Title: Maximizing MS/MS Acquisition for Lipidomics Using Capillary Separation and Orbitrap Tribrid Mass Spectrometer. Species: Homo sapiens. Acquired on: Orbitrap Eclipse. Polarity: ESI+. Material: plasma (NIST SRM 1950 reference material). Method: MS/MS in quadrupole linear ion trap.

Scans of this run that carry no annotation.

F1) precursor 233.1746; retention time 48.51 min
56.9831 999
187.1081 398
120.9701 387
58.9411 348
131.0290 271
135.0830 271
175.1180 271
54.9430 256
204.8890 253
178.1461 248

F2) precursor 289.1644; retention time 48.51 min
99.0560 999
120.9660 488
229.0041 383
70.9810 378
56.9440 378
271.0861 353
88.1221 308
149.0810 278
69.1010 245
96.9820 223

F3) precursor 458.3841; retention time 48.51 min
127.0981 999
308.3350 607
102.1081 379
203.0471 377
199.0270 263
180.9620 199
185.1490 157
405.1190 121
315.0991 112
241.2441 81

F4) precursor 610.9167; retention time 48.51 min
356.0410 999
355.0530 739
426.7950 258
510.8920 179
298.9970 168
239.0001 143
441.8181 134
285.8740 125
285.0730 124
468.9600 119

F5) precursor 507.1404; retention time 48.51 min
381.7830 999
123.0170 755
353.8910 431
124.0860 338
353.4210 275
423.7261 263
465.7990 253
88.0660 176
412.2951 146
95.9350 119

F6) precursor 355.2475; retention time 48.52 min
285.0251 999
73.0520 642
91.0711 593
57.0160 169
249.1920 159
221.1490 95
269.0510 79
267.2120 76
147.0090 70
268.7480 67

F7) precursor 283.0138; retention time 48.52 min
142.1001 999
88.1001 348
54.9111 102

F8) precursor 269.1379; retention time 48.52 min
99.0500 999
100.0800 719
56.9760 415
158.0830 232
71.0781 219
154.0200 211
55.9121 195
82.9920 185
103.0570 147
87.9631 138

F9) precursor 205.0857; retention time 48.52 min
150.0520 999
177.8440 746
133.0570 549
164.0670 530
188.0701 522
114.9140 520
149.1310 431
191.0330 423
120.1250 421
159.9770 410

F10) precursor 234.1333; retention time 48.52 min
57.0010 999
179.1470 889
123.0220 109
95.0990 84
217.1800 71
135.0350 50
101.0461 46
160.9731 43
156.1140 41

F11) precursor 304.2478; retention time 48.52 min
111.0411 999
68.9721 444
99.0470 119
113.0281 95
215.1430 86
88.0530 77
72.8930 61
199.2010 53
83.0860 45

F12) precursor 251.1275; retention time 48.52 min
58.9601 999
148.9440 220
98.9550 183
56.9790 142
233.0851 104
95.1001 89
120.0670 68
153.0931 57

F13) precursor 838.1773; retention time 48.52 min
102.0471 999
553.0750 703
184.0830 605
123.0571 224
468.9730 217
585.0140 215
807.9501 187
525.8380 157
527.4570 147
526.8200 142

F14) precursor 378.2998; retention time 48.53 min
102.0970 999
336.1951 145
59.9870 60
88.0200 57

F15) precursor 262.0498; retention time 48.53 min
99.0410 999
177.9211 766
159.8601 345
57.0731 345
220.1010 312
158.8421 305
219.0801 232
189.9640 219
245.0930 217
111.1080 152

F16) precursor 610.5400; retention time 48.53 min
355.0851 999
610.5471 598
285.0220 363
299.0860 361
575.5021 230
72.9430 178
221.1160 148
337.2790 125
339.2040 98
311.2800 97

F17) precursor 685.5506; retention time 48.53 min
570.5190 999
359.8710 337
430.0821 297
685.5560 246
358.9330 229
355.1750 170
355.9611 164
667.3701 114
148.9071 108
571.0601 105

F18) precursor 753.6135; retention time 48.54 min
183.9660 999
185.1051 258
185.9921 169
570.4880 58
86.0600 41

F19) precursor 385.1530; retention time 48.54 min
227.0710 999
225.1130 613
358.9990 428
241.0410 407
301.0500 378
223.0690 334
226.0940 288
239.1260 284
72.9641 231
91.0531 217

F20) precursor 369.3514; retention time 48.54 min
128.9951 999
111.0260 742
285.0570 446
146.9971 423
101.0770 416
91.0480 280
72.9591 261
357.8130 257
71.0511 212
355.1110 196

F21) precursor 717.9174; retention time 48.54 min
512.9771 999
428.7740 621
524.1260 565
470.6701 418
495.8450 405
485.6900 402
523.6570 386
544.8550 385
443.8000 368
607.9010 344

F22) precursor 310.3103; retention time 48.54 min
101.1140 999
58.9670 530
59.9760 248
56.9880 193
96.9660 187
265.1490 179
275.2570 162
111.1271 149
95.0721 144
109.0390 101

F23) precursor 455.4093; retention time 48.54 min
231.0970 999
357.7740 380
149.0541 229
111.0380 133
213.2561 99
395.2851 93
142.9151 93
71.0781 90
355.9860 82
371.6500 79

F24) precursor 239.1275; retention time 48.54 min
221.2090 999
91.0030 706
73.0171 439
56.9520 414
104.9790 346
89.0311 334
109.0841 221
95.0540 185
81.0300 134
148.9431 120

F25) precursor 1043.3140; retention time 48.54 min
552.9880 999
468.8510 738
384.6820 650
510.9670 458
585.0780 444
525.8141 415
426.7810 402
356.9560 313
483.7980 278
551.9470 182

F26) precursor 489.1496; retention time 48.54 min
418.9640 999
411.1121 637
105.0171 487
122.9820 281
74.0470 268
119.0841 240
393.0130 222
401.0901 222
91.0900 209
148.9970 185

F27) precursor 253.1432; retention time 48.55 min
98.9030 999
196.9780 903
141.0130 735
228.9850 663
95.1061 618
56.9410 578
81.0581 515
179.1680 513
123.0761 378
109.0530 374

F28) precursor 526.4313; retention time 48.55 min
100.1040 999
102.0700 681
88.9991 477
327.1380 408
56.9370 190
325.8260 188
87.9610 181
331.3040 140
132.9120 130
177.0700 125

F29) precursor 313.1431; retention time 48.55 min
139.1000 999
203.1320 855
226.0390 660
91.0611 537
149.0640 468
92.0380 343
70.9781 314
97.0611 227
69.0040 226
225.0870 216

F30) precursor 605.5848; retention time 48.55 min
347.3980 999
299.2000 799
94.9960 615
571.5350 601
69.0080 521
300.1550 382
239.2320 287
458.6660 282
85.0970 281
338.6700 280

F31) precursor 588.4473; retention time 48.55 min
88.0870 999
102.1320 176
554.3390 146
570.4871 103
553.8910 88
488.4250 85
485.3741 78
284.9600 66
398.9370 64
346.1721 62

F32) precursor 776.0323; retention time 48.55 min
510.9440 999
468.9441 562
514.7761 527
426.8720 508
578.8881 508
542.8051 457
384.8701 384
605.9680 320
483.8120 235
716.1610 233

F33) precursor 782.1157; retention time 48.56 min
184.0311 999
552.9570 126
584.8571 62
510.9151 46
525.8200 43

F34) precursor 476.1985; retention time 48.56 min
142.0771 999
88.0960 593
227.0930 359
372.0140 347
226.1020 345
222.0790 310
296.0750 304
239.9091 263
241.0280 243
301.9450 222

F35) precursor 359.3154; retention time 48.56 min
98.9341 999
99.9910 405
270.1180 180
54.9590 92
341.2480 86
269.1281 68
56.9820 63
81.0470 61
95.1200 50
177.0590 49

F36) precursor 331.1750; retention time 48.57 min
98.9650 999
228.9700 211
270.8390 119
70.9270 99
90.9751 98
73.0110 95
57.0430 94
81.0160 90
271.1640 83
107.9950 80

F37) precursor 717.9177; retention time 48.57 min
400.8801 999
524.7850 976
429.7380 875
513.8030 754
525.1010 574
88.0541 552
566.9451 534
183.9720 502
444.7531 470
538.8180 466

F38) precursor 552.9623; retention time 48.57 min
383.7621 999
425.8220 815
467.9240 519
239.0681 301
355.7071 282
509.9420 251
223.0490 204
220.9391 181
240.9910 166
371.1400 166

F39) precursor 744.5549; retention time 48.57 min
184.0620 999
603.5460 275
622.0330 123
512.7550 74
428.6960 58
540.1100 48
455.4171 44
702.9140 41

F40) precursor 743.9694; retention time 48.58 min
620.8441 999
538.8610 952
511.7271 684
496.8091 475
469.7761 425
412.8240 394
427.7970 246
455.0030 215
525.9360 199
384.6671 170

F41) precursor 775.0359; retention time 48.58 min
315.3120 999
314.2740 541
715.0250 507
509.9290 470
541.9150 453
467.8430 407
425.8100 364
577.9301 341
513.7941 326
383.7910 318

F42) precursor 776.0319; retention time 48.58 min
428.7160 999
386.7470 995
544.8600 947
718.0630 927
513.1771 887
512.7760 784
485.8410 759
580.9221 750
470.7860 726
554.9341 643

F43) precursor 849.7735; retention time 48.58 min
576.5110 999
550.3540 600
578.6130 345
549.4481 244
552.6161 207
184.1081 182
551.5511 165
666.6301 161
575.4850 159
603.6120 133

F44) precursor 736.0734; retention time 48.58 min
74.0120 999
88.0840 867
551.9310 821
524.8320 514
512.9091 329
509.8600 294
440.2661 286
482.7791 282
552.4720 242
538.8490 240

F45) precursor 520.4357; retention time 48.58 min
102.0480 999
184.0791 352
88.1050 158
104.0741 125
264.2491 94
502.4160 65
425.6980 45

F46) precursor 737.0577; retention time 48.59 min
552.9421 999
468.7761 585
510.8600 581
658.8391 528
525.9070 466
384.9160 363
426.8221 352
483.8971 343
74.0190 237
553.5090 201

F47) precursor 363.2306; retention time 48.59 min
148.9111 999
102.1330 952
57.0500 373
250.9180 70

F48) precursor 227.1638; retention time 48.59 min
54.9940 999
83.1100 426
72.9720 188

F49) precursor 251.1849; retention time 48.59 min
58.9730 999
56.9300 603
59.9140 370
224.1201 365
101.0230 235
234.0731 224
195.9830 205
149.9600 158
234.9131 117
87.0790 115

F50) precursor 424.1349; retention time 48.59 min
99.0511 999
353.9061 182
89.0561 103
322.2650 67
102.0660 66
239.0410 62
381.8210 56
355.8661 55
100.8570 47
88.0360 45

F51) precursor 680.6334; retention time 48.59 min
551.3380 999
607.4490 879
495.3250 627
662.6090 446
663.5150 312
312.2260 242
472.7071 173
663.0830 141
514.9471 130
556.7170 120

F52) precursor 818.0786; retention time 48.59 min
553.0110 999
183.9431 955
185.1871 584
585.1041 319
426.7321 249
525.8420 247
483.9100 232
356.7310 216
761.2040 194
484.8740 193

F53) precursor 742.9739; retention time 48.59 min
537.8651 999
619.9730 942
510.7780 492
411.7700 437
468.7061 405
426.6511 336
495.9200 335
511.0941 327
398.8801 296
453.7350 267

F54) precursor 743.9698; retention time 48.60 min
539.9711 999
512.7760 699
621.9570 644
184.0110 423
497.9440 422
413.7321 352
511.8411 264
427.6771 229
455.9571 217
620.8630 202

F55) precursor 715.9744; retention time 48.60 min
510.8470 999
384.7180 885
426.8080 869
606.0080 545
468.9040 528
356.7350 489
483.8670 389
441.6980 373
579.0480 363
578.7420 333

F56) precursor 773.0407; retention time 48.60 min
238.9971 999
221.1560 774
240.1451 667
148.9621 518
713.1271 462
296.0440 456
184.0571 450
225.0900 425
507.8820 400
299.0741 390

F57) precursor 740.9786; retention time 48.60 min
183.9301 999
508.8170 729
617.9690 644
536.0941 597
493.8501 513
451.8800 356
101.9890 282
535.7040 270
611.3080 256
185.1970 223

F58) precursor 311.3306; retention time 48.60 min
239.0740 999
221.0410 809
224.9850 410
73.0220 195
91.1040 147
227.0150 85
56.9810 84
83.0041 53

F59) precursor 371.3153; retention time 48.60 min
286.8830 999
72.9940 644
91.0220 565
356.9750 438
285.0370 411
129.0591 281
110.9921 253
71.0750 199
355.1040 143
74.0580 134

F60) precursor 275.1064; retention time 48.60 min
105.0490 999
196.9530 538
149.0130 227
159.0340 188
95.0450 184
133.0030 165
123.1230 155
135.0610 145
257.1380 136
215.0420 133

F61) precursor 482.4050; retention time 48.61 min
133.1120 999
89.0540 573
283.3290 452
177.1160 427
465.2730 218
184.0420 215
398.2930 208
101.9521 202
73.0991 199
104.1391 195

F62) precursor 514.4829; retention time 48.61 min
102.0640 999
88.1090 511
88.9970 243
119.0991 139
386.8360 114
355.3100 98
327.2381 83
400.6790 69
358.9710 67
415.4180 58

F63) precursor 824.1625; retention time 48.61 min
553.0700 999
510.7280 344
184.1401 297
552.4921 218
584.7910 201
425.4651 195
525.8260 181
424.8510 181
526.1890 158
506.0620 145

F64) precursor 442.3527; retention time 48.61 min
99.0191 999
58.9330 478
102.0521 474
99.9821 344
353.2980 341
116.9940 225
352.9110 194
74.0800 173
372.3750 143
352.0630 126

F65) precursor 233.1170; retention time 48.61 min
56.9670 999
177.0320 568
191.1791 457
215.1091 409
58.9891 366
95.1000 316
187.0190 296
173.1550 294
148.9910 288
69.0620 285

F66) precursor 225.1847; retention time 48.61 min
54.9341 999
105.0630 472
80.9501 383
79.0111 132
147.0130 89
57.0340 55
95.1041 50
69.0070 47

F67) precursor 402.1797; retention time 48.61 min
98.9790 999
226.1111 709
225.0580 583
296.1000 581
239.0540 420
222.0640 394
240.0551 381
100.0421 349
148.9590 254
171.0950 246

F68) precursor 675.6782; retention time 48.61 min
369.3560 999
552.0060 901
509.8630 723
383.7401 676
467.8950 606
524.8630 474
425.7820 445
184.2060 326
355.7250 211
440.7671 206

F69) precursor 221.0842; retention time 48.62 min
149.0331 999
73.0030 228
91.0291 161
93.1131 95
74.9971 77
176.9430 70
209.0280 66
56.9460 41

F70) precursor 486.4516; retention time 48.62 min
59.9700 999
88.1230 493
102.1150 437
58.9530 97
403.1140 85
358.9120 66
433.3620 65
456.3181 62
374.7151 55
357.7541 50

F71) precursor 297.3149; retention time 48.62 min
226.9790 999
225.0340 452
56.9831 364
54.9250 351
73.0171 297
81.0000 276
91.0420 217
226.0830 174
229.0010 174
68.9771 149

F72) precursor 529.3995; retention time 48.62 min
102.1021 999
183.9940 236
104.1141 220
103.1311 220
511.2450 46

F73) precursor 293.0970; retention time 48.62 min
101.0390 999
123.0120 638
148.9560 282
59.0050 148
56.9480 135
196.9100 133
209.1011 127
109.0240 93
233.1370 68
105.0800 64

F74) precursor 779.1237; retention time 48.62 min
549.8151 999
88.0750 942
719.0800 913
102.1030 770
608.9301 760
582.0591 624
761.2250 559
513.9980 548
566.9791 441
545.6600 429

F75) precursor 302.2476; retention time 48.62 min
99.0240 999
213.1760 104
141.0910 82
54.9130 72
163.0231 47

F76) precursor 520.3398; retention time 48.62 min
184.0580 999
104.1161 585
88.0510 443
299.0861 119
502.2831 111
238.9740 90
485.3360 78
299.9130 68
148.9240 61
264.3141 60

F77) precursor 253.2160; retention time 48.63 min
197.1270 999
56.9590 815
98.9840 783
140.8960 543
211.1510 400
94.9800 395
122.9890 391
68.9281 363
179.1040 346
97.1110 324

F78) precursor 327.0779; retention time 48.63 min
239.0020 999
221.1270 712
224.9830 324
98.9020 159
73.0271 102
91.1000 55
102.0430 48

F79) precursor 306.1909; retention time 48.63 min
99.0411 999
88.0381 611
72.9670 157
263.9391 75
56.9390 74
107.1280 62
186.0191 61
227.2761 50
113.8681 48
85.0810 47

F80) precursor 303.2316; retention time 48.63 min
99.0870 999
102.0100 867
149.1001 456
285.1620 304
56.9400 284
100.0660 273
88.0340 248
71.0820 241
109.0580 231
106.9941 230

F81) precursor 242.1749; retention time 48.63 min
88.0571 999
182.1000 633
71.0380 613
56.9730 603
187.9531 586
200.1300 556
74.0401 549
186.1750 493
139.9140 447
83.0350 436

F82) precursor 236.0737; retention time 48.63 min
219.0060 999
57.0201 707
180.0810 379
95.1070 346
141.0231 338
102.0611 282
57.9270 208
179.0691 189
158.9941 114
77.0500 92

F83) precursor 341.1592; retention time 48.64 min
98.9930 999
72.9860 657
91.0210 629
324.9500 247
54.9081 162
57.0331 127
95.0430 67
70.9980 48
285.1260 41

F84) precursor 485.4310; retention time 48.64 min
58.9411 999
202.0670 375
373.7691 239
357.3900 183
284.2670 127
103.0561 122
479.0080 112
123.1600 98
357.9480 92
467.4761 84

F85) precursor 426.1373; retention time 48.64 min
355.6910 999
229.0031 696
270.9781 468
101.0601 187
349.0860 126
383.9980 106
88.1010 103
383.6820 90
231.0660 88
102.0831 57

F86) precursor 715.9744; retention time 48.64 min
512.9771 999
386.7000 736
523.8500 678
470.8281 676
608.0101 556
426.7340 487
484.7971 459
485.8290 459
429.0191 429
88.0630 400

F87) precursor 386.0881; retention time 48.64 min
357.8120 999
226.1181 594
225.1210 543
240.0070 331
222.0790 312
239.0780 253
148.9940 194
73.0580 162
299.9110 162
221.1240 156

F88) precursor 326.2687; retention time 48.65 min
241.9871 999
58.9511 682
121.0630 209
56.8920 141
71.0170 140
183.0290 138
88.0241 123
284.1050 115
117.1000 109
165.0691 93

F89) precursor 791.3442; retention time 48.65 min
184.0361 999
314.2660 488
775.3470 291
101.9611 284
86.0990 123
698.1490 98
774.5110 87
548.9360 80
651.6480 79
120.9731 79

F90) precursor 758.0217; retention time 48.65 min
184.0190 999
298.9810 560
359.0310 231
414.9910 205
239.0400 148
429.0880 137
355.1400 130
148.9890 129
221.1250 92
280.9320 76

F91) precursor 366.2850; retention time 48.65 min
88.0721 999
96.9271 346
100.9471 332
102.0331 328
57.0000 309
58.9861 193
94.9891 193
120.9361 176
80.8901 166
114.9721 148

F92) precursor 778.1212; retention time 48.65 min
718.0880 999
580.9200 587
428.8221 576
516.7111 524
608.1530 468
386.7950 374
485.7680 350
470.7861 305
594.0641 302
443.6590 255

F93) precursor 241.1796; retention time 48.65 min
56.8900 999
69.0281 830
83.0451 811
54.9700 661
97.0370 546
223.0530 498
71.0631 469
105.0360 444
121.0410 414
185.0960 362

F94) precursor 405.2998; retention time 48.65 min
149.0240 999
71.0551 740
227.0340 722
225.1230 641
57.0120 518
102.0420 412
223.1690 401
226.0890 390
298.2110 363
228.0591 359

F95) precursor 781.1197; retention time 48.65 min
88.0801 999
551.9860 781
583.8560 376
184.0401 367
468.0520 295
524.8560 279
722.6501 177
102.0311 171
510.0930 122
598.4861 115

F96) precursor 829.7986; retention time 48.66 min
570.6490 999
523.5601 377
184.1960 219
225.1530 93
272.1471 80
524.1690 54
94.9421 51
81.0640 49
646.4740 49
571.3030 44

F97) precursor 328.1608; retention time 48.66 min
239.0040 999
221.1091 760
225.0870 313
99.0001 260
90.9360 83
57.0570 82
72.9951 79
102.1170 67
234.1620 53

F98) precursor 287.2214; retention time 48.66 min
99.0270 999
69.0990 450
111.0600 279
80.9570 218
161.0590 209
269.1521 174
191.1201 153
54.9991 143
56.9170 139
95.0070 132

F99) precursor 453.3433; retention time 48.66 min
435.3430 999
102.0930 479
209.1430 282
210.1480 191
336.3230 158
226.1350 132
326.1071 109
100.0181 108
186.9980 74
88.1130 63

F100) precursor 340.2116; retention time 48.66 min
249.0840 999
56.9780 953
213.1820 774
100.1251 769
276.9140 631
221.0390 529
70.9370 468
121.0551 440
112.0950 431
102.1030 426

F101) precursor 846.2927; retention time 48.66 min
239.0541 999
369.0950 558
224.9760 536
286.3510 413
295.0451 333
166.9430 254
220.9030 231
660.3310 203
299.1680 203
549.2601 166

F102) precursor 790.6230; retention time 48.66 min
184.0921 999
184.9810 204
186.0471 97
141.9840 50
649.8281 49
731.6730 44

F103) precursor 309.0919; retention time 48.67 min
58.9631 999
123.0291 237
56.9671 146
117.0570 78

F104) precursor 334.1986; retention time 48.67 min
148.9610 999
88.0650 591
121.0890 325
56.9831 302
84.9750 243
81.0811 152
71.0410 149
69.0790 146
241.2111 145
123.1621 142

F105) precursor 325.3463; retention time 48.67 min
57.0450 999
83.0711 565
108.9390 480
70.9751 458
97.1060 427
68.9650 420
307.2990 351
85.0561 350
95.0031 322
58.9510 320

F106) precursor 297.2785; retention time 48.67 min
227.0280 999
225.0830 287
56.9861 209
73.0230 205
91.0281 186
226.0590 160
81.0391 142
228.9720 142
68.9810 131
283.0461 127

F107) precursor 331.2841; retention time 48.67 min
98.9150 999
56.9670 170
91.0180 111
117.0770 108
71.0110 106
148.9790 94
107.9660 90
82.9820 82
271.0171 81
313.3480 74

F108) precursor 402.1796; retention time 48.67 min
227.9650 999
148.9850 894
226.9301 713
224.0300 578
239.9760 522
297.9950 509
296.9991 500
70.9380 432
57.0320 416
242.1841 410

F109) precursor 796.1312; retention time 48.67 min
552.8930 999
184.0240 679
584.8450 427
510.8500 378
585.1470 342
468.8231 308
426.7620 291
525.7391 253
557.9120 231
103.1291 203

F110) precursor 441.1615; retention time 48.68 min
99.0620 999
351.9200 167
352.2501 151
356.9761 136
102.0980 107
398.9450 46
88.0780 40

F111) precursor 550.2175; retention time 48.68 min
384.8100 999
426.8751 560
468.8491 311
356.8491 305
510.9360 162
240.9440 78
240.0921 77
222.1310 67
238.9050 55
355.9431 43

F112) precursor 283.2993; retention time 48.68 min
142.1071 999
88.0660 356
54.9221 103

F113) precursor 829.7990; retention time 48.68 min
571.5571 999
570.6271 582
184.0460 571
647.5550 346
570.3220 337
524.5480 305
523.5480 237
95.0970 111
225.2541 111
571.8940 107

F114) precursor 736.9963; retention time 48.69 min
102.1150 999
553.0030 537
510.9630 311
525.8940 245
468.8840 242
88.1100 237
384.7480 186
584.9310 169
719.0110 138
483.8981 135

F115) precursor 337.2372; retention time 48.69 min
249.1290 999
277.1590 720
56.9990 645
58.9100 593
87.0870 525
221.1200 413
136.8301 405
81.0100 341
97.1240 323
216.9290 283

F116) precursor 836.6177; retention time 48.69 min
184.0860 999
654.6271 337
185.1100 158
778.7290 152
819.4771 112
566.6141 94
577.5341 74
88.0050 73
648.9960 64
86.0211 59

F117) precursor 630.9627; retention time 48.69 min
357.6880 999
465.8680 634
550.1060 568
356.9050 541
381.6690 480
522.9771 461
264.2811 447
549.7191 426
423.9260 414
508.0771 366

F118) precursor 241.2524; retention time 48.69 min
57.0150 999
102.1391 940
68.9771 837
83.0310 738
223.0381 697
55.0330 615
137.0720 339
104.9851 327
71.0880 292
81.0670 291
